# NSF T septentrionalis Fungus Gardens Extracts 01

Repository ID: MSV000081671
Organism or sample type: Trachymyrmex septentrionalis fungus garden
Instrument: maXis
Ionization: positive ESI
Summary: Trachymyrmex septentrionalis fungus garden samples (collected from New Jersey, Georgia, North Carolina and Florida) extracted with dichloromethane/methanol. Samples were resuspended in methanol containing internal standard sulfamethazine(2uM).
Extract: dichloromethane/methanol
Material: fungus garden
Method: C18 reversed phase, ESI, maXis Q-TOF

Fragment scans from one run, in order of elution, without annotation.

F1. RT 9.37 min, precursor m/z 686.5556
m/z 245.223|237, 263.240|189, 337.273|1000, 338.276|220, 353.270|247, 375.249|203, 489.316|182, 491.376|394, 525.465|316, 587.384|210, 599.502|605, 600.505|376, 617.509|953, 618.521|313.

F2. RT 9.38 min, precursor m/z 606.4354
m/z 217.123|247, 235.134|235, 258.151|450, 276.159|1000, 322.168|406, 323.166|193, 336.180|697, 337.187|258, 364.177|394, 365.177|198, 380.214|242, 434.290|379, 435.290|251, 606.439|625.

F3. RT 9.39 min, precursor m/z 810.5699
m/z 384.161|85, 626.385|43, 640.415|33, 641.398|30, 666.418|1000, 667.420|363, 668.431|47, 778.549|59, 779.541|32, 792.555|81, 793.558|79, 810.573|146.

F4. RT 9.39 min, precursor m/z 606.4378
m/z 217.124|195, 235.133|204, 258.147|604, 276.157|1000, 277.165|211, 304.152|262, 322.168|583, 336.180|844, 337.181|226, 364.176|159, 382.185|192, 434.289|424, 494.310|180, 606.438|453.

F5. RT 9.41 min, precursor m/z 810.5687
m/z 257.082|73, 384.160|162, 561.382|87, 627.416|72, 666.417|1000, 667.419|343, 668.436|75, 691.509|81, 703.480|75, 749.572|71, 793.563|75, 806.523|81, 808.513|92, 810.563|180.

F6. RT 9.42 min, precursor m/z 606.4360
m/z 217.121|558, 235.133|284, 258.150|832, 276.163|1000, 277.162|209, 322.164|819, 323.169|230, 336.178|742, 337.183|237, 364.172|271, 382.182|217, 434.292|380, 494.319|203, 606.436|489.

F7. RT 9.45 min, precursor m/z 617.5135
m/z 319.227|497, 335.224|169, 337.237|329, 338.234|217, 401.380|205, 431.400|159, 476.313|173, 505.422|206, 519.438|228, 526.475|185, 543.476|178, 599.509|300, 615.469|513, 617.507|1000.

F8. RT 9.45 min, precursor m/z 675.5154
m/z 227.132|65, 239.104|56, 263.162|65, 270.139|44, 297.136|52, 302.143|49, 319.222|72, 321.239|149, 377.290|52, 579.392|60, 672.488|148, 673.435|61, 673.500|810, 675.514|1000.

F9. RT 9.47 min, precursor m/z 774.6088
m/z 184.072|378, 259.241|671, 276.269|416, 282.283|320, 294.277|662, 295.269|301, 300.285|1000, 301.313|227, 396.346|225, 484.367|205, 559.524|236, 576.529|245, 595.542|276, 693.983|576.

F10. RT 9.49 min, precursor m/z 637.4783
m/z 223.144|1000, 251.139|641, 269.150|757, 353.208|734, 354.209|369, 381.275|699, 382.276|482, 423.285|695, 424.288|510, 441.295|460, 465.335|383, 553.419|538, 577.453|445, 637.487|354.

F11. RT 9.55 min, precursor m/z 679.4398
m/z 193.087|179, 221.081|126, 237.071|191, 239.089|720, 257.099|380, 313.162|179, 363.250|136, 566.298|131, 567.314|142, 617.400|211, 619.421|218, 676.508|153, 677.419|664, 679.439|1000.

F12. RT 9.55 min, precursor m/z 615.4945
m/z 184.176|284, 202.171|227, 213.075|215, 213.160|262, 250.226|351, 275.188|210, 279.228|274, 294.249|205, 337.231|1000, 413.295|215, 415.304|208, 485.322|388, 488.345|227, 613.431|306.

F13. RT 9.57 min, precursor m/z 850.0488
m/z 291.122|68, 479.309|66, 505.351|70, 506.286|65, 675.977|71, 706.457|70, 717.460|80, 718.465|71, 725.463|89, 808.002|1000, 809.011|265, 846.558|94, 847.539|187, 847.630|151.

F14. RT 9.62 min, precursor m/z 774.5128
m/z 184.077|60, 289.167|26, 293.229|25, 295.116|23, 334.161|64, 352.188|26, 602.365|32, 662.389|60, 712.471|39, 714.493|220, 715.502|81, 717.454|27, 772.502|98, 774.511|1000.

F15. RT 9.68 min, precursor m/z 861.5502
m/z 415.175|1000, 416.177|277, 471.238|814, 472.243|264, 527.300|925, 528.302|338, 563.226|253, 564.229|94, 581.239|97, 619.289|185, 620.285|96, 675.353|242, 731.415|157, 861.552|134.

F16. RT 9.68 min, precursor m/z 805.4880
m/z 219.180|156, 267.141|85, 415.174|1000, 416.179|264, 471.238|941, 472.244|197, 493.713|94, 527.299|833, 528.301|261, 563.216|116, 619.285|238, 633.450|86, 675.361|171, 731.416|100.

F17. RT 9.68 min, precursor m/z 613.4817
m/z 189.162|244, 201.165|181, 227.178|163, 259.205|392, 261.220|247, 335.257|674, 337.273|182, 423.365|644, 424.369|259, 503.379|175, 521.424|225, 595.469|406, 597.486|227, 613.478|1000.

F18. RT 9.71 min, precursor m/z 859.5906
m/z 415.174|577, 471.236|493, 527.300|590, 545.345|266, 577.333|253, 617.359|505, 618.371|322, 729.457|1000, 730.451|367, 731.467|521, 841.588|314, 856.568|345, 857.565|416, 859.584|748.

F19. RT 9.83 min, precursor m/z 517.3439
m/z 199.028|44, 214.987|39, 233.156|35, 251.051|383, 252.050|108, 307.110|942, 308.107|96, 363.172|1000, 364.176|326, 407.242|105, 417.323|41, 419.234|160, 481.359|41, 515.413|41.

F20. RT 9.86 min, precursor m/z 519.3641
m/z 219.060|72, 220.170|47, 251.046|67, 261.182|50, 295.132|78, 307.106|143, 393.279|58, 407.240|314, 408.249|67, 453.242|45, 461.356|74, 502.367|63, 517.371|83, 519.368|1000.

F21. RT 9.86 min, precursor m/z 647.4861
m/z 177.058|132, 260.133|56, 335.218|169, 352.249|48, 391.256|57, 392.249|95, 479.375|59, 504.358|178, 515.338|183, 516.335|108, 517.349|95, 519.362|50, 645.478|55, 647.484|1000.

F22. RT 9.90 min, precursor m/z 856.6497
m/z 229.147|208, 261.221|158, 263.239|206, 491.375|1000, 492.371|328, 493.384|162, 507.370|213, 599.499|387, 600.502|143, 615.487|195, 731.471|219, 771.614|288, 772.626|245, 854.622|323.

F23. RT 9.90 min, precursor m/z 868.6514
m/z 261.229|258, 263.249|266, 291.150|214, 350.243|184, 395.247|339, 503.375|1000, 504.377|446, 505.384|380, 599.497|339, 743.467|505, 783.601|180, 784.613|200, 791.576|230, 865.586|207.

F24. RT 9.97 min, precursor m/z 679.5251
m/z 263.236|144, 279.130|157, 319.270|85, 335.198|1000, 336.197|134, 391.258|211, 409.265|184, 465.334|334, 466.336|113, 483.340|83, 507.371|83, 621.399|108, 677.491|117, 679.520|369.

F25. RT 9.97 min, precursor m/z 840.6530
m/z 186.131|229, 229.140|461, 263.239|294, 337.276|246, 491.372|1000, 492.373|508, 493.375|237, 543.480|277, 599.503|441, 600.506|234, 615.502|423, 631.496|279, 715.478|221, 771.610|554.

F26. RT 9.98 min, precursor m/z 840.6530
m/z 229.142|249, 229.166|192, 383.235|193, 389.246|188, 491.371|1000, 492.377|439, 493.385|199, 560.363|168, 599.503|454, 600.506|320, 615.497|200, 715.469|191, 722.639|220, 771.617|510.

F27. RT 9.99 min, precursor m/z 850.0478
m/z 207.098|44, 251.232|44, 503.376|50, 532.364|52, 716.479|137, 791.575|67, 792.590|95, 799.593|42, 808.003|1000, 808.996|149, 829.616|53, 846.616|139, 847.606|46, 848.542|46.

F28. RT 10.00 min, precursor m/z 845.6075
m/z 257.219|107, 271.170|171, 563.379|129, 675.965|139, 714.457|116, 715.479|1000, 716.473|618, 717.483|162, 741.483|110, 772.609|111, 807.999|843, 843.589|180, 844.072|112, 845.609|792.

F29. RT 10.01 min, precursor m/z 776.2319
m/z 223.064|103, 281.050|155, 285.010|181, 299.063|442, 301.060|101, 341.016|166, 355.071|1000, 356.072|314, 357.067|142, 359.029|400, 360.029|116, 371.100|102, 373.083|132, 429.089|177.

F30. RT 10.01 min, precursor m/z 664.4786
m/z 290.209|144, 337.272|123, 383.245|137, 387.110|121, 440.226|435, 441.240|118, 492.330|174, 493.343|114, 551.350|172, 552.349|687, 553.349|367, 554.362|139, 631.496|158, 664.482|1000.

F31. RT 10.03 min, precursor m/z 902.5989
m/z 180.145|41, 259.207|40, 297.264|42, 309.135|58, 373.210|46, 388.177|40, 407.184|54, 605.234|64, 623.247|189, 624.254|87, 625.255|72, 842.566|99, 900.595|110, 902.601|1000.

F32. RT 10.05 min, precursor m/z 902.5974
m/z 309.132|44, 406.184|73, 407.190|59, 408.187|37, 605.241|85, 606.234|34, 622.241|40, 623.248|136, 624.249|83, 842.573|140, 843.587|49, 900.575|97, 900.702|37, 902.596|1000.

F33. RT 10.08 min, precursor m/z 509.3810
m/z 203.181|279, 217.192|322, 223.167|279, 229.139|491, 263.239|416, 289.208|265, 291.229|316, 337.272|614, 366.329|308, 397.241|1000, 399.324|413, 417.330|491, 436.359|365, 491.375|831.

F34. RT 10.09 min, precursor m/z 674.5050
m/z 177.091|387, 211.056|483, 267.118|397, 307.155|619, 361.199|561, 418.270|987, 431.276|836, 432.276|353, 445.293|356, 502.361|471, 543.360|753, 655.491|1000, 671.485|354, 674.506|483.

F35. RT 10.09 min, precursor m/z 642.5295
m/z 184.061|167, 239.235|100, 243.211|203, 261.220|247, 265.179|108, 277.212|109, 296.185|421, 313.274|1000, 314.279|149, 317.243|140, 335.260|321, 467.380|111, 573.489|314, 574.487|143.

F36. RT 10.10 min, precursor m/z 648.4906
m/z 177.088|701, 193.121|347, 265.175|194, 286.143|239, 309.204|192, 337.237|263, 360.216|125, 378.230|243, 406.224|124, 407.278|452, 463.336|151, 559.395|1000, 560.396|409, 629.476|160.

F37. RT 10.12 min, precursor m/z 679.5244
m/z 279.135|206, 297.148|124, 335.197|517, 353.204|316, 391.258|1000, 392.261|355, 409.271|204, 410.274|169, 465.336|778, 466.343|139, 483.340|143, 521.393|198, 595.466|229, 679.527|258.

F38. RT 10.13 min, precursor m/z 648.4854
m/z 177.088|610, 190.123|393, 193.121|424, 265.181|252, 286.144|1000, 309.203|280, 322.165|232, 332.219|254, 350.157|226, 378.229|995, 463.341|265, 559.400|683, 560.397|362, 648.478|289.

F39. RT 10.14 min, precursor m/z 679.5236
m/z 279.136|234, 335.197|1000, 336.199|279, 354.213|183, 383.236|166, 391.257|544, 392.265|204, 465.334|640, 483.344|173, 521.403|273, 595.469|458, 676.507|311, 676.545|218, 679.521|384.

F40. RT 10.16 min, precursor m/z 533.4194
m/z 177.129|240, 187.146|374, 215.184|333, 247.239|273, 265.251|566, 329.279|229, 333.282|314, 424.357|337, 441.375|256, 459.388|279, 460.378|554, 477.397|242, 515.403|603, 533.416|1000.

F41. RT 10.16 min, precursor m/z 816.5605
m/z 227.127|68, 265.109|58, 281.104|120, 283.118|112, 302.135|46, 316.155|46, 325.121|82, 381.183|41, 519.379|63, 756.537|88, 757.540|89, 759.502|55, 814.543|259, 816.561|1000.

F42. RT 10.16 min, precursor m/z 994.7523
m/z 277.215|503, 297.084|463, 355.071|1000, 404.209|720, 429.087|591, 464.228|709, 471.344|424, 529.386|572, 531.404|432, 545.337|417, 545.372|407, 629.469|443, 909.615|544, 911.620|428.

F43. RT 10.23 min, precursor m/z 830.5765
m/z 298.135|23, 316.155|23, 334.163|127, 335.166|58, 352.176|24, 482.409|22, 650.576|27, 718.447|23, 719.459|20, 769.538|30, 770.559|90, 771.549|29, 828.557|119, 830.574|1000.

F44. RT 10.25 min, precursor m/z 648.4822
m/z 183.141|259, 190.122|323, 211.065|289, 251.240|294, 261.219|273, 286.143|887, 304.156|1000, 322.165|335, 335.258|341, 337.276|529, 339.289|497, 535.324|329, 587.432|427, 615.500|483.

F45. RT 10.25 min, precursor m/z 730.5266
m/z 193.083|160, 221.080|74, 237.077|356, 238.083|73, 239.092|529, 257.104|131, 263.086|73, 294.132|300, 312.139|78, 391.283|89, 477.315|191, 616.377|74, 728.510|333, 730.521|1000.

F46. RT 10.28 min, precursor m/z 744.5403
m/z 191.177|29, 233.077|39, 234.150|31, 251.089|28, 253.105|96, 262.143|45, 308.151|85, 309.160|81, 518.271|27, 632.413|115, 633.422|31, 741.525|38, 742.520|120, 744.537|1000.

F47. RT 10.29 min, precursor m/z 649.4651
m/z 213.075|67, 261.223|75, 279.231|39, 335.258|85, 337.275|119, 339.288|123, 425.219|59, 535.326|64, 537.341|173, 538.343|63, 589.441|46, 615.502|94, 647.448|194, 649.466|1000.

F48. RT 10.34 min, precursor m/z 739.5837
m/z 234.147|68, 244.136|130, 251.087|56, 262.145|130, 280.154|65, 288.118|86, 290.138|180, 291.140|60, 306.133|99, 307.141|53, 308.150|1000, 309.158|167, 572.395|54, 599.504|63.

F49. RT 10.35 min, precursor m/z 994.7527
m/z 231.210|422, 243.211|452, 277.211|649, 459.250|759, 489.352|523, 491.368|852, 530.386|402, 531.404|791, 595.470|397, 597.487|887, 598.490|721, 613.479|674, 875.701|1000, 876.709|400.

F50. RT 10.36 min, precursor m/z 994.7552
m/z 243.211|487, 261.218|739, 263.236|418, 277.217|878, 489.362|512, 491.378|537, 529.393|513, 595.469|521, 597.487|683, 611.461|526, 613.479|418, 875.706|1000, 876.720|626, 911.623|650.

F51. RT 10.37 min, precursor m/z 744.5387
m/z 251.093|18, 253.108|30, 290.139|24, 308.149|99, 309.154|60, 572.394|55, 573.397|24, 632.413|54, 682.499|19, 684.517|152, 685.517|45, 686.522|19, 742.521|68, 744.536|1000.

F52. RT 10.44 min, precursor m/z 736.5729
m/z 234.148|83, 262.146|146, 280.152|117, 290.143|85, 297.153|71, 306.136|84, 308.149|1000, 317.182|66, 337.273|66, 339.288|204, 345.181|135, 575.427|146, 601.518|144, 602.523|68.

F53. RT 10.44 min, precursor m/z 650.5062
m/z 220.097|85, 262.107|100, 263.125|78, 264.125|158, 280.117|71, 282.134|47, 339.290|43, 407.277|48, 519.365|1000, 520.371|302, 521.373|62, 587.423|39, 631.491|37, 647.450|38.

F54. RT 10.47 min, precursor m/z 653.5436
m/z 190.123|124, 192.139|195, 218.117|145, 220.095|197, 236.127|139, 262.108|409, 263.113|107, 264.123|1000, 265.128|171, 280.119|135, 282.133|270, 339.288|131, 520.368|87, 544.358|167.

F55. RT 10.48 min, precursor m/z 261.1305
m/z 183.105|163, 199.082|82, 259.153|45, 259.190|100, 261.131|1000.

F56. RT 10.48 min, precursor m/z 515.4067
m/z 483.379|961, 484.384|234, 485.394|67, 515.406|1000.

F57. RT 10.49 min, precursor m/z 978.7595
m/z 173.131|390, 179.145|533, 261.219|717, 335.257|388, 489.358|683, 491.370|469, 531.403|402, 595.478|494, 597.486|984, 598.485|350, 615.492|425, 875.712|967, 876.713|1000, 895.622|354.

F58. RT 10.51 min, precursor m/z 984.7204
m/z 643.415|189, 725.491|200, 741.498|217, 742.497|231, 753.495|204, 835.570|194, 853.575|478, 854.581|359, 855.598|243, 895.621|1000, 896.629|999, 965.717|262, 982.710|194, 984.726|403.

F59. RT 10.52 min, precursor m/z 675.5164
m/z 337.270|60, 339.287|59, 341.304|51, 435.306|116, 491.359|58, 492.360|53, 545.382|1000, 546.388|233, 587.428|167, 588.435|50, 617.496|50, 657.518|51, 658.507|57, 675.511|106.

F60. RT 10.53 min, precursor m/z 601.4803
m/z 213.129|52, 237.135|41, 251.162|34, 261.217|42, 280.233|32, 287.008|32, 319.223|547, 320.227|51, 389.256|35, 405.341|39, 466.808|33, 564.364|29, 599.472|38, 601.479|1000.

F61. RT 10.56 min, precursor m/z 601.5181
m/z 207.212|193, 263.239|196, 277.256|238, 307.262|353, 319.222|344, 375.354|193, 415.370|211, 431.419|214, 449.389|199, 489.386|177, 528.482|340, 545.496|370, 547.505|238, 601.525|1000.

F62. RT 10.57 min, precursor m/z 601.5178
m/z 237.183|232, 319.237|171, 321.236|208, 387.329|153, 401.338|143, 401.378|188, 419.382|151, 433.402|121, 509.474|166, 527.475|169, 545.502|693, 546.504|214, 599.550|138, 601.513|1000.

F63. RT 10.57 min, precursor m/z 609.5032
m/z 179.171|107, 183.139|564, 203.107|138, 251.235|754, 310.310|111, 313.276|1000, 314.276|241, 342.242|140, 353.269|130, 411.366|127, 439.207|156, 495.276|181, 591.499|203, 607.593|125.

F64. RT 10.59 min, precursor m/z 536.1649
m/z 225.043|93, 227.037|91, 239.095|204, 281.050|327, 282.048|107, 282.281|131, 285.011|91, 299.061|1000, 300.063|169, 326.963|108, 327.973|96, 344.974|309, 345.976|137, 415.033|152.

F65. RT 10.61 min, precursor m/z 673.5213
m/z 177.089|684, 193.120|359, 265.178|388, 266.181|114, 281.207|38, 337.234|1000, 338.240|115, 341.305|56, 425.322|121, 426.325|38, 497.381|216, 498.382|66, 547.395|95, 673.525|42.

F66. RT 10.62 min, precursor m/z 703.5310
m/z 177.086|802, 265.181|1000, 266.180|358, 299.057|269, 337.231|696, 355.075|275, 392.241|173, 425.321|193, 436.274|275, 529.383|265, 594.401|542, 604.455|167, 701.479|192, 703.531|311.

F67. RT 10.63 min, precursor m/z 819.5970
m/z 229.141|282, 239.095|271, 491.387|498, 505.345|413, 507.368|443, 521.339|321, 534.974|742, 535.971|592, 565.429|270, 689.458|1000, 690.462|387, 801.581|411, 817.591|321, 819.609|491.

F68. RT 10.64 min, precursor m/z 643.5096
m/z 177.088|1000, 178.092|67, 191.102|43, 193.119|695, 194.122|101, 209.149|64, 265.174|83, 337.235|794, 338.234|201, 353.266|117, 354.267|44, 497.380|337, 498.384|93, 515.397|46.

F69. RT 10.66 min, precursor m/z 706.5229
m/z 223.108|45, 286.005|64, 307.186|50, 362.197|106, 419.254|58, 423.273|70, 482.278|52, 520.322|47, 550.402|135, 594.408|215, 595.403|73, 595.429|69, 674.487|55, 706.523|1000.

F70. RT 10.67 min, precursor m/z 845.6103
m/z 299.059|110, 355.069|328, 359.029|148, 532.366|115, 603.387|119, 703.477|133, 715.475|1000, 716.486|320, 757.524|102, 807.993|203, 827.597|200, 828.607|113, 843.603|407, 845.614|285.

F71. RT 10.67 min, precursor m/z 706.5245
m/z 337.238|60, 362.197|159, 363.199|102, 438.287|62, 474.321|92, 521.326|80, 548.397|89, 550.413|113, 551.411|102, 594.402|456, 595.405|197, 596.406|63, 650.458|64, 706.526|1000.

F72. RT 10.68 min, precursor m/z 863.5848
m/z 257.227|44, 293.107|63, 311.111|69, 367.179|36, 547.413|40, 564.414|32, 801.555|74, 802.559|45, 803.567|47, 804.565|61, 859.629|58, 860.621|33, 861.567|151, 863.587|1000.

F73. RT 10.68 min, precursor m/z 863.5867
m/z 229.092|46, 293.099|52, 300.193|44, 309.099|54, 311.116|110, 448.185|47, 548.404|46, 599.505|74, 615.496|55, 691.434|49, 801.554|71, 803.564|111, 861.569|270, 863.588|1000.

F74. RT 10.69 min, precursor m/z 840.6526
m/z 227.127|738, 245.137|195, 311.106|326, 473.257|182, 507.368|694, 509.384|1000, 510.391|432, 523.365|264, 584.369|245, 709.450|202, 715.475|227, 771.615|294, 821.576|201, 838.577|209.

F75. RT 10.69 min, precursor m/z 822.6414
m/z 229.138|115, 275.205|100, 353.225|123, 477.317|113, 490.356|120, 491.376|1000, 492.378|340, 493.387|161, 507.368|146, 599.499|135, 601.516|113, 615.501|208, 819.596|225, 820.607|118.

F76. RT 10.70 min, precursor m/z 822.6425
m/z 178.120|145, 197.156|150, 243.208|139, 279.229|182, 355.057|132, 369.217|147, 407.284|166, 491.372|1000, 492.373|129, 507.365|127, 519.340|189, 633.494|177, 650.455|133, 762.605|279.

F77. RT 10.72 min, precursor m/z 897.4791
m/z 220.172|62, 415.177|185, 471.237|70, 563.226|1000, 564.235|332, 565.233|142, 582.418|56, 619.288|777, 620.292|389, 675.347|497, 676.358|158, 677.361|123, 729.267|60, 731.411|65.

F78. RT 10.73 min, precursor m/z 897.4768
m/z 180.072|74, 415.174|229, 416.191|100, 563.224|1000, 564.229|495, 565.243|96, 619.287|571, 620.291|349, 621.289|97, 675.352|458, 676.356|208, 731.398|86, 732.402|70, 733.417|68.

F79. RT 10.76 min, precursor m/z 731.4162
m/z 205.121|168, 245.154|172, 353.164|150, 363.268|146, 391.257|692, 407.198|132, 521.397|217, 527.298|156, 546.404|146, 569.311|484, 651.530|415, 728.485|206, 728.552|156, 731.415|1000.

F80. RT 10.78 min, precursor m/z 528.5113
m/z 212.233|85, 275.192|92, 312.276|74, 407.373|56, 407.424|71, 413.372|65, 525.426|39, 528.511|1000.

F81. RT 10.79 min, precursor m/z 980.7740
m/z 221.080|286, 261.222|385, 263.233|301, 355.068|1000, 356.073|278, 429.091|403, 489.355|298, 491.371|594, 503.368|408, 597.492|377, 598.495|288, 599.503|277, 877.723|686, 878.724|304.

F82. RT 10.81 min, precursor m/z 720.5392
m/z 234.148|46, 262.139|37, 392.279|49, 435.286|35, 436.270|84, 452.294|106, 453.303|50, 455.310|35, 548.395|47, 549.397|105, 564.427|102, 608.416|512, 609.418|154, 720.538|1000.

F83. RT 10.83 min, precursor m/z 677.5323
m/z 211.056|436, 379.283|322, 393.266|216, 395.239|273, 435.311|1000, 505.388|279, 506.388|245, 507.367|217, 545.370|190, 623.398|186, 659.516|206, 674.546|337, 675.482|198, 675.559|236.

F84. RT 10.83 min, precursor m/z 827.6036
m/z 227.126|64, 531.398|91, 532.361|74, 532.405|77, 601.503|107, 617.489|64, 641.507|75, 659.478|76, 698.477|71, 699.482|1000, 700.480|291, 701.483|112, 825.586|190, 827.594|669.

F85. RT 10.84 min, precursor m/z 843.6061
m/z 407.228|71, 491.365|95, 545.395|82, 564.426|67, 576.499|79, 761.609|90, 762.605|79, 783.585|280, 784.592|171, 825.667|61, 839.640|116, 840.638|111, 841.588|83, 843.606|1000.

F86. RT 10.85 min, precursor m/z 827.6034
m/z 227.126|104, 271.207|93, 462.302|81, 495.369|97, 507.369|100, 509.391|102, 545.344|91, 547.397|120, 601.501|107, 697.489|81, 699.483|949, 700.483|542, 701.483|246, 827.601|1000.

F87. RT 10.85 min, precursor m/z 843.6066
m/z 321.251|101, 323.165|115, 425.353|111, 547.399|125, 761.598|120, 762.605|135, 777.556|112, 783.583|635, 784.602|156, 785.588|243, 827.620|122, 839.642|113, 841.627|262, 843.614|1000.

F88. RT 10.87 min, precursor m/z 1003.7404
m/z 349.234|113, 353.157|151, 435.232|107, 437.251|129, 453.242|154, 577.373|153, 589.375|107, 601.512|111, 617.361|105, 701.496|123, 873.602|242, 874.604|139, 901.633|119, 1003.735|1000.

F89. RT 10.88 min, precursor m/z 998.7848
m/z 263.235|387, 337.275|372, 491.373|913, 492.380|303, 505.398|280, 599.508|619, 600.500|667, 615.495|735, 616.489|342, 753.594|254, 873.607|323, 879.740|1000, 880.738|513, 996.723|251.

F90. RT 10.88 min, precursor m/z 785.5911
m/z 279.078|547, 351.224|666, 416.363|350, 421.257|412, 424.272|348, 439.352|342, 453.361|477, 491.372|334, 493.348|366, 575.499|372, 673.468|345, 767.576|340, 783.594|388, 785.581|1000.

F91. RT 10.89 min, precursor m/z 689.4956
m/z 195.065|37, 239.052|48, 240.047|37, 241.057|33, 305.206|33, 337.245|65, 415.332|40, 465.235|35, 466.249|39, 489.359|80, 577.370|250, 578.376|148, 579.405|38, 689.492|1000.
